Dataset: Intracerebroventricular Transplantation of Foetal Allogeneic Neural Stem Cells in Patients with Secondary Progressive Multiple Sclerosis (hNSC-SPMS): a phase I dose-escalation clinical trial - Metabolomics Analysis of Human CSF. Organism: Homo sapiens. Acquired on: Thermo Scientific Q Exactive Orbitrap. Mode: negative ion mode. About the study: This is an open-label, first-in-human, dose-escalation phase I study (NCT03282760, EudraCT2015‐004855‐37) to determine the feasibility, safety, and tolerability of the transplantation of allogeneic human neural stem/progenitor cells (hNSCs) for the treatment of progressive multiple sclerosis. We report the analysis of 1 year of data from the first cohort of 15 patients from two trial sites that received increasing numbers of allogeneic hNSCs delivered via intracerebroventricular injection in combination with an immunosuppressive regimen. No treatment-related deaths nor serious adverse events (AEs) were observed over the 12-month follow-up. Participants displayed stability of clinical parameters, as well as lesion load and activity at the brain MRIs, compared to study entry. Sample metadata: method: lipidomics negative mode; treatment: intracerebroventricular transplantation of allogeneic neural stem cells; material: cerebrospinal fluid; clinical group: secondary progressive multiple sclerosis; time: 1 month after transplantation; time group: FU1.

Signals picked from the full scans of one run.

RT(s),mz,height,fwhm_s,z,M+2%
10,180.8588,9.1e5,2,-,-
10,178.8582,6.1e5,2,-,-
10,177.8593,6.1e5,2,-,-
10,174.8602,5.7e5,2,-,-
10,176.8582,4.9e5,2,-,-
11,191.0191,3.7e6,3,-,-
11,134.8936,2.0e6,3,-,-
11,136.8906,7.7e5,3,-,-
11,165.8365,3.8e5,5,-,-
11,163.8395,3.5e5,5,-,-
11,167.8336,1.2e5,5,-,-
11,268.8012,1.1e7,8,-,-
11,270.7983,6.9e6,8,-,-
11,266.8042,6.3e6,8,-,-
11,444.6742,2.6e6,4,-,-
11,326.7599,2.4e6,8,-,-
11,442.6772,2.3e6,4,-,-
11,272.7954,2.3e6,8,-,-
11,210.8420,2.1e6,9,-,-
11,328.7570,1.9e6,8,-,-
11,794.4238,1.6e6,3,-,-
11,208.8449,1.6e6,8,-,-
11,796.4208,1.5e6,3,-,-
11,150.8856,1.2e6,9,-,-
11,152.8827,1.2e6,9,-,-
11,324.7628,1.2e6,7,-,-
11,212.8391,9.7e5,9,-,-
11,798.4176,9.5e5,3,-,-
11,135.0288,8.6e5,8,-,-
11,736.4651,7.4e5,3,-,-
11,680.5033,6.8e5,3,-,-
11,145.0609,6.7e5,12,-,-
11,790.4298,6.2e5,3,-,-
11,734.4681,5.7e5,3,-,-
11,738.4621,5.4e5,3,-,-
11,167.0203,4.7e5,9,-,-
11,674.5120,4.6e5,3,-,-
11,970.2966,4.0e5,3,-,-
11,154.8797,3.9e5,9,-,-
11,968.2994,3.5e5,3,-,-
11,1028.2558,3.5e5,5,-,-
11,649.5268,3.3e5,5,-,-
11,1030.2524,3.2e5,3,-,-
11,972.2938,3.2e5,3,-,-
11,1026.2584,3.2e5,3,-,-
11,852.3825,3.2e5,3,-,-
11,854.3793,3.2e5,4,-,-
11,619.5490,3.0e5,5,-,-
11,732.4707,2.9e5,4,-,-
11,590.5699,2.6e5,5,-,-
11,576.5660,2.6e5,7,-,-
11,810.3978,2.5e5,5,-,-
11,648.5286,2.4e5,5,-,-
11,677.5080,2.4e5,5,-,-
11,912.3384,2.3e5,5,-,-
11,214.8361,2.2e5,7,-,-
11,812.3949,2.2e5,5,-,-
11,966.3026,2.2e5,5,-,-
11,910.3414,2.1e5,5,-,-
11,850.3858,2.1e5,4,-,-
11,647.5302,2.1e5,5,-,-
11,808.4008,2.0e5,5,-,-
11,1032.2492,2.0e5,5,-,-
11,856.3763,2.0e5,5,-,-
11,189.0399,1.8e5,9,-,-
11,516.6097,1.8e5,5,-,-
11,458.6516,1.5e5,5,-,-
11,574.5686,1.5e5,7,-,-
11,1320.0465,1.4e5,5,-,-
11,234.8592,1.4e5,5,-,-
11,824.4027,1.4e5,5,-,-
11,814.3913,1.3e5,5,-,-
11,580.5601,1.2e5,5,-,-
12,497.0936,4.4e5,12,-,-
12,586.6332,3.9e5,8,-,-
12,464.7246,2.6e5,7,-,-
12,604.6864,1.7e5,7,-,-
12,284.7752,1.7e5,7,-,-
12,572.1130,1.2e5,9,-,-
14,612.6755,1.4e5,7,-,-
14,544.6223,1.2e5,6,-,-
15,192.9881,2.7e5,9,-,-
15,410.7602,2.6e5,8,-,-
15,205.0172,1.9e5,9,-,-
15,322.8564,1.8e5,7,-,-
15,346.9007,1.7e5,6,-,-
15,484.6670,1.6e5,6,-,-
15,344.9038,1.5e5,7,-,-
15,406.7658,1.5e5,7,-,-
15,368.9481,1.4e5,6,-,-
15,482.6699,1.3e5,5,-,-
15,412.7573,1.2e5,7,-,-
16,215.0325,1.1e7,10,1,33
16,292.8459,3.9e6,8,-,-
16,314.8934,3.7e6,9,1,92
16,290.8488,3.0e6,8,-,-
16,256.9344,2.1e6,10,1,66
16,294.8428,1.9e6,9,-,-
16,232.8897,1.4e6,9,-,-
16,396.8963,1.4e6,9,-,-
